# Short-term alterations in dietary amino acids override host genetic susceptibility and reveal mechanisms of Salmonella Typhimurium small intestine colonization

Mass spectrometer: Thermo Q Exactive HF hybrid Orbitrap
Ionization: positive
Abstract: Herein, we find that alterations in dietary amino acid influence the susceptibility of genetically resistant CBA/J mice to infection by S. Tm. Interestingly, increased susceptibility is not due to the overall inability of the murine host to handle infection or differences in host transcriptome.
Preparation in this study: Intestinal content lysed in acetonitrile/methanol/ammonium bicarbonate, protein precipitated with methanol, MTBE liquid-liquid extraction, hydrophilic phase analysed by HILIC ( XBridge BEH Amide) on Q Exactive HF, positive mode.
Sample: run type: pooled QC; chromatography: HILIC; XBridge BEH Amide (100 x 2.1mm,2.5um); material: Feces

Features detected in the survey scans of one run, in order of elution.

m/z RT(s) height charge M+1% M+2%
306.1660 449 5.8e5 - - -
264.1014 450 5.4e5 - - -
289.1506 450 5.1e5 - - -
310.1396 450 1.1e6 1 19 -
347.1561 450 9.5e5 1 18 -
230.1137 450 6.0e5 - - -
702.3569 450 5.4e5 1 41 -
560.3198 450 4.9e5 1 41 -
118.0862 450 8.5e5 - - -
320.1816 450 6.2e5 - - -
246.1450 451 1.7e6 1 13 -
433.1932 451 3.9e5 - - -
347.1925 451 7.7e5 1 19 -
831.4933 451 4.8e5 1 44 -
401.2872 452 1.7e6 1 20 -
252.1707 452 5.0e5 1 14 -
460.3130 453 4.5e5 1 24 -
341.1819 453 9.1e5 - - -
311.1237 453 2.0e6 1 15 -
278.1415 453 4.7e5 - - -
189.1347 453 4.5e5 - - -
305.0843 454 4.5e5 - - -
414.1983 454 1.0e6 - - -
383.2038 455 6.3e5 - - -
388.2190 455 5.5e5 1 17 -
274.1398 455 5.4e5 1 12 -
262.1396 455 4.0e5 - - -
365.1390 456 5.7e5 - - -
416.2868 456 2.0e6 - - -
609.3300 456 7.1e5 2 57 -
233.1133 456 6.3e5 1 11 -
317.1819 456 5.1e5 - - -
231.0976 456 4.9e5 - - -
191.1027 456 2.6e6 1 8 -
181.1336 456 9.0e5 1 13 -
815.3867 456 7.8e5 1 46 15
524.8008 457 5.3e5 2 68 -
499.2664 457 1.0e6 - - -
417.2903 457 3.9e5 - - -
430.3024 457 8.1e5 1 20 -
458.3084 457 6.4e5 1 19 -
362.0859 458 2.1e6 - - -
873.5225 458 2.0e6 1 44 15
361.1717 458 1.0e6 - - -
152.0568 458 6.0e5 - - -
368.1450 458 6.0e5 1 23 -
453.2820 458 5.6e5 - - -
437.2652 458 5.1e5 2 51 -
518.8056 459 7.0e5 1 27 -
303.1663 459 4.8e5 1 18 -
360.1874 459 4.2e5 - - -
361.2080 459 4.3e5 1 20 -
300.1054 460 1.9e6 1 13 -
559.3815 460 6.1e5 1 30 -
370.1972 460 5.8e5 - - -
519.3076 460 4.5e5 - - -
265.0854 460 9.0e5 - - -
374.1823 461 1.0e6 - - -
227.1027 461 1.0e6 - - -
245.1133 461 7.0e5 1 15 -
393.2497 461 4.9e5 1 21 -
318.1659 461 3.8e5 - - -
387.2714 461 1.8e6 1 23 -
304.1504 461 9.8e5 1 13 -
373.2809 462 1.8e6 1 21 -
584.3243 462 7.6e5 1 27 -
258.1103 462 7.4e5 - - -
262.1399 462 5.5e5 - - -
389.2031 462 4.6e5 - - -
247.1402 463 5.3e5 - - -
780.3886 463 1.7e6 1 40 -
334.1608 463 7.0e5 - - -
584.8258 463 5.1e5 - - -
286.1511 464 1.1e6 1 14 -
431.2129 464 6.3e5 - - -
391.2370 464 4.4e5 1 23 -
147.0765 464 2.6e6 - - -
166.0534 464 1.3e6 - - -
173.0922 464 1.0e6 1 10 -
363.1873 464 5.4e5 1 18 -
90.0553 464 4.0e5 - - -
232.1181 464 4.9e5 - - -
297.1082 465 1.4e6 1 15 -
657.3203 465 6.5e5 1 43 -
130.0500 465 1.9e6 - - -
252.1442 466 2.4e6 1 11 -
362.1557 466 9.3e5 1 18 -
226.1187 467 6.0e5 - - -
355.1974 467 4.4e5 1 19 -
101.0710 467 6.3e5 - - -
302.1347 467 4.4e5 - - -
367.1611 467 4.1e5 1 22 -
472.7692 468 8.6e5 2 54 -
390.1980 468 6.1e5 - - -
234.0873 468 5.9e5 - - -
190.0975 468 5.2e5 - - -
348.1764 468 4.4e5 - - -
326.1822 469 9.2e5 - - -
515.2458 469 7.4e5 1 24 -
602.2783 469 8.0e5 1 30 -
519.2410 469 6.7e5 1 26 -
614.3870 469 5.8e5 - - -
219.0976 469 1.6e6 1 9 -
746.0709 469 6.3e5 3 126 -
541.3456 469 5.6e5 1 31 -
689.4085 469 4.7e5 - - -
891.4350 469 4.4e5 1 41 -
201.0870 470 2.0e6 - - -
169.0584 470 1.4e6 - - -
547.2720 470 4.9e5 - - -
532.1436 470 4.3e5 - - -
490.1767 470 3.8e5 - - -
267.1087 470 2.3e6 1 15 -
101.0711 470 1.2e6 - - -
642.2515 470 5.0e5 - - -
171.0765 470 4.2e5 - - -
293.1454 470 4.2e5 - - -
149.0577 470 6.3e5 - - -
360.2688 470 4.5e5 - - -
688.4060 471 1.1e6 - - -
85.0288 471 4.2e5 - - -
682.3511 471 4.5e5 - - -
131.0471 471 4.4e5 - - -
359.2651 472 2.3e6 - - -
256.0927 472 4.1e5 - - -
446.2246 472 5.7e5 - - -
274.1397 472 5.6e5 - - -
556.8029 472 7.7e5 - - -
546.2882 472 7.4e5 1 18 -
416.2867 472 1.9e6 1 22 -
289.1505 472 1.0e6 - - -
387.2713 473 1.1e6 1 20 -
290.1346 473 9.5e5 1 16 -
557.3044 473 4.4e5 - - -
342.1560 474 8.4e5 1 21 -
148.0688 474 5.2e5 - - -
390.1867 474 4.3e5 - - -
431.2264 474 4.8e5 - - -
225.1163 474 4.6e5 - - -
595.3567 474 4.5e5 - - -
266.1234 475 3.0e6 1 12 -
763.9428 475 1.7e6 2 90 -
191.1027 475 1.7e6 1 7 -
206.1024 475 1.4e6 1 12 -
459.1972 475 7.8e5 1 27 -
370.2085 475 5.5e5 - - -
190.1187 475 5.3e5 - - -
88.0397 475 1.4e6 - - -
534.2407 475 5.1e5 1 24 -
660.4290 475 4.7e5 - - -
672.3350 475 1.0e6 1 39 -
482.1915 475 8.5e5 1 20 -
331.2339 475 6.9e5 1 19 -
333.1770 475 4.3e5 - - -
538.2639 475 4.2e5 - - -
230.1137 475 1.5e6 - - -
333.1921 475 1.5e6 - - -
631.3774 475 1.3e6 1 34 -
623.3003 475 6.5e5 2 42 -
832.4174 475 5.9e5 2 108 -
572.1502 475 4.8e5 1 30 -
248.1130 475 3.8e5 - - -
605.2675 476 6.6e5 1 29 -
617.8145 476 3.8e5 2 78 -
107.0532 476 6.7e5 - - -
492.2421 476 1.9e6 2 61 -
374.2033 476 1.2e6 1 19 -
622.7990 476 8.9e5 1 30 -
365.1053 476 6.6e5 - - -
352.1978 476 5.7e5 - - -
247.0579 476 5.1e5 - - -
167.1180 476 5.0e5 - - -
360.1875 476 4.9e5 - - -
366.2133 476 4.6e5 - - -
348.1765 476 4.2e5 - - -
199.0827 477 1.8e6 1 8 -
200.1031 477 1.1e6 - - -
396.1854 477 5.7e5 1 19 -
292.1501 477 4.8e5 - - -
84.0449 477 2.6e6 - - -
133.0608 477 2.5e6 - - -
314.1094 477 1.3e6 - - -
368.2292 477 1.1e6 1 23 -
303.1451 477 9.0e5 - - -
118.0862 477 8.1e5 - - -
486.2214 477 6.9e5 1 19 -
104.1071 478 1.8e6 1 6 -
591.3505 478 1.0e6 1 32 8
515.2471 478 9.9e5 1 28 -
360.1500 478 7.2e5 - - -
276.1552 478 4.1e5 - - -
515.2133 478 1.4e6 - - -
219.0977 478 1.2e6 - - -
280.0921 479 2.5e6 1 10 -
356.1815 479 9.9e5 1 19 -
184.0734 479 4.7e5 - - -
124.9997 479 4.5e5 - - -
409.2447 479 3.9e5 1 25 -
543.2427 479 1.0e6 1 24 -
598.3925 479 4.5e5 - - -
189.0871 479 5.7e5 - - -
252.1708 479 5.3e5 - - -
398.2034 479 4.7e5 - - -
130.0500 480 2.6e6 - - -
258.1229 480 1.0e6 - - -
357.2495 480 9.7e5 1 18 -
733.9051 480 5.1e5 2 78 -
564.2136 480 4.4e5 1 29 -
430.3026 481 4.1e5 1 21 -
87.0557 481 1.5e6 - - -
112.0868 481 1.2e6 - - -
95.0606 481 9.9e5 - - -
155.0428 481 9.5e5 - - -
515.3554 481 6.7e5 1 28 -
359.2400 482 1.2e6 1 16 -
743.4406 482 4.4e5 1 37 -
184.1082 482 4.1e5 - - -
517.2998 482 4.0e5 - - -
322.1873 482 2.8e6 1 16 -
116.0342 482 9.4e5 - - -
859.4124 482 7.0e5 2 83 -
490.1924 482 5.4e5 - - -
900.4440 482 4.5e5 2 83 -
561.8114 482 3.9e5 2 57 -
359.2652 483 1.8e6 1 21 -
177.0871 484 2.4e6 1 6 -
361.1715 484 1.4e6 1 14 -
411.2351 484 1.1e6 1 21 -
347.1924 484 4.0e5 - - -
231.1453 485 1.1e6 - - -
340.1979 485 8.2e5 1 17 -
654.3006 485 4.0e5 1 27 -
182.0926 485 2.5e6 1 11 -
345.2245 485 6.5e5 1 14 -
269.1609 486 2.1e6 1 14 -
83.0609 486 7.6e5 1 9 -
398.2398 487 2.7e6 2 45 -
113.0839 487 4.1e5 - - -
204.0981 487 2.4e6 1 8 -
795.4723 487 1.4e6 1 41 -
304.1503 487 8.8e5 1 11 -
301.1143 487 4.8e5 1 13 -
226.0799 487 5.7e5 1 11 -
231.1169 487 4.3e5 1 17 -
319.1401 488 2.6e6 1 29 3
333.1920 488 1.2e6 1 21 -
343.1976 488 5.8e5 1 19 -
393.2859 488 5.0e5 1 25 -
402.1984 488 5.3e5 1 18 -
221.1133 489 1.1e6 1 9 -
501.3395 489 5.1e5 - - -
508.2604 489 5.9e5 - - -
326.1822 490 1.6e6 1 16 -
239.1391 490 4.0e5 1 16 -
462.2195 490 5.5e5 - - -
293.1896 490 7.8e5 - - -
198.0850 490 5.9e5 - - -
585.3724 491 1.4e6 1 28 -
438.2543 491 1.1e6 1 15 -
322.1428 491 1.0e6 1 13 -
334.1607 491 7.7e5 - - -
876.0244 491 6.8e5 2 76 -
473.3083 491 9.3e5 1 25 -
229.1297 492 3.1e6 1 11 -
692.3718 493 7.9e5 1 38 9
642.3513 493 6.4e5 1 29 -
319.1611 493 6.6e5 - - -
558.2871 493 4.5e5 - - -
716.3205 493 4.0e5 1 34 -
405.1981 493 2.1e6 1 19 -
276.1191 493 1.2e6 1 11 -
509.2717 493 8.8e5 - - -
735.2527 493 6.7e5 1 33 -
261.2003 493 4.4e5 - - -
642.8528 493 4.1e5 - - -
501.1940 494 6.6e5 1 22 -
721.2373 494 6.4e5 1 27 -
505.3110 494 3.9e5 - - -
465.2081 494 5.0e5 - - -
263.1239 494 4.9e5 - - -
379.1209 494 3.1e6 1 15 4
374.1656 494 2.7e6 1 14 -
195.0865 494 1.4e6 1 10 -
357.1391 494 1.2e6 1 15 -
709.3517 494 9.0e5 1 41 -
345.1769 494 6.3e5 - - -
385.2557 494 8.8e5 - - -
179.1028 494 8.3e5 - - -
678.3820 494 7.2e5 1 41 -
456.2080 494 5.3e5 - - -
536.2187 495 2.3e6 1 20 7
288.2281 495 2.0e6 1 16 -
310.0955 495 1.2e6 1 13 -
365.1742 495 4.8e5 - - -
460.3130 495 4.7e5 1 33 -
85.0289 495 1.8e6 - - -
144.6179 495 1.5e6 - - -
81.0340 495 4.7e5 - - -
302.1711 495 7.4e5 1 13 -
663.8637 495 6.5e5 2 72 -
362.1554 495 6.3e5 1 18 -
545.3046 496 1.7e6 1 27 -
127.0390 496 1.1e6 - - -
389.2504 496 7.6e5 1 17 -
308.0911 496 7.6e5 1 12 -
446.2977 496 6.7e5 1 21 -
216.0633 496 2.8e6 1 7 -
144.0656 496 2.0e6 1 6 -
522.2031 496 1.9e6 1 22 7
163.0602 496 4.6e5 - - -
686.2627 496 4.5e5 1 39 -
540.3143 496 4.1e5 1 31 -
145.0497 496 1.7e6 1 8 -
97.0286 496 1.5e6 - - -
488.3072 496 7.1e5 1 28 -
109.0284 496 5.0e5 - - -
415.1821 496 4.0e5 - - -
301.1507 497 5.1e5 - - -
714.4248 497 3.9e5 - - -
532.2883 497 2.6e6 1 28 -
202.0686 497 1.3e6 1 6 -
414.2711 497 9.0e5 1 23 -
501.3143 497 5.7e5 1 41 -
317.2184 497 3.0e6 1 18 -
97.0286 497 1.2e6 1 7 -
613.8596 497 8.6e5 - - -
238.1551 497 8.0e5 - - -
516.3145 497 8.0e5 1 21 -
617.3619 497 5.2e5 - - -
434.2399 497 5.2e5 - - -
345.2245 498 2.3e6 1 16 -
219.1341 498 1.6e6 1 9 -
416.2870 498 5.2e5 1 22 -
545.3294 498 4.5e5 1 22 -
177.0871 498 1.5e6 1 11 -
445.7821 499 7.2e5 1 18 -
375.1881 499 7.1e5 1 15 -
388.2552 499 4.9e5 - - -
383.2037 500 8.2e5 1 20 -
251.0697 500 8.7e5 1 9 -
388.1823 500 7.6e5 1 16 -
541.1556 500 6.7e5 1 24 -
306.1295 500 6.2e5 - - -
110.0712 500 4.9e5 - - -
373.2559 500 4.3e5 - - -
205.0820 500 2.0e6 - - -
155.0928 500 1.7e6 1 7 -
474.2921 500 6.9e5 1 26 -
410.1652 500 5.6e5 - - -
318.1297 501 5.5e5 - - -
131.1292 501 1.9e6 - - -
347.1561 501 1.2e6 1 12 -
371.2401 501 6.3e5 1 17 -
531.3503 501 4.5e5 - - -
732.3379 502 2.6e6 2 71 -
231.0976 502 2.3e6 1 10 -
249.1081 502 1.9e6 1 11 -
340.1979 502 1.7e6 1 16 -
708.8779 502 1.2e6 2 79 -
304.1003 502 8.9e5 - - -
453.2456 502 8.5e5 - - -
908.4469 502 7.8e5 1 64 -
454.2749 502 3.9e5 - - -
277.1030 502 2.1e6 1 12 -
131.1292 502 2.0e6 1 7 -
137.6100 502 6.8e5 - - -
187.1442 503 2.1e6 1 9 -
564.3333 503 6.3e5 2 64 -
351.2024 503 3.8e5 - - -
354.2134 504 1.1e6 - - -
409.2447 504 3.8e5 - - -
365.1054 504 1.7e6 1 13 -
397.2195 504 7.6e5 1 25 -
515.3306 504 5.9e5 1 29 -
259.0925 504 4.4e5 - - -
325.1128 504 1.3e6 1 15 -
707.2213 504 8.3e5 1 27 -
428.2179 504 6.2e5 - - -
342.1394 504 4.0e5 1 24 -
152.1243 504 1.8e6 1 16 -
403.1938 504 9.3e5 1 18 -
365.2393 504 6.8e5 1 18 -
333.1401 504 5.1e5 - - -
376.1711 505 4.2e5 - - -
243.1703 505 2.0e6 - - -
434.1881 505 5.2e5 - - -
373.1718 505 4.4e5 - - -
116.0341 505 2.0e6 - - -
558.3610 505 1.1e6 - - -
310.0962 505 9.5e5 1 18 -
403.2300 505 6.6e5 - - -
317.1456 506 8.2e5 1 16 -
258.1687 506 4.3e5 2 29 -
400.7713 506 7.6e5 1 14 -
195.0865 506 6.9e5 - - -
362.1554 506 5.6e5 - - -
230.1136 506 5.0e5 - - -
925.8123 506 4.2e5 - - -
302.1711 507 1.3e6 1 18 -
265.1112 507 1.3e6 - - -
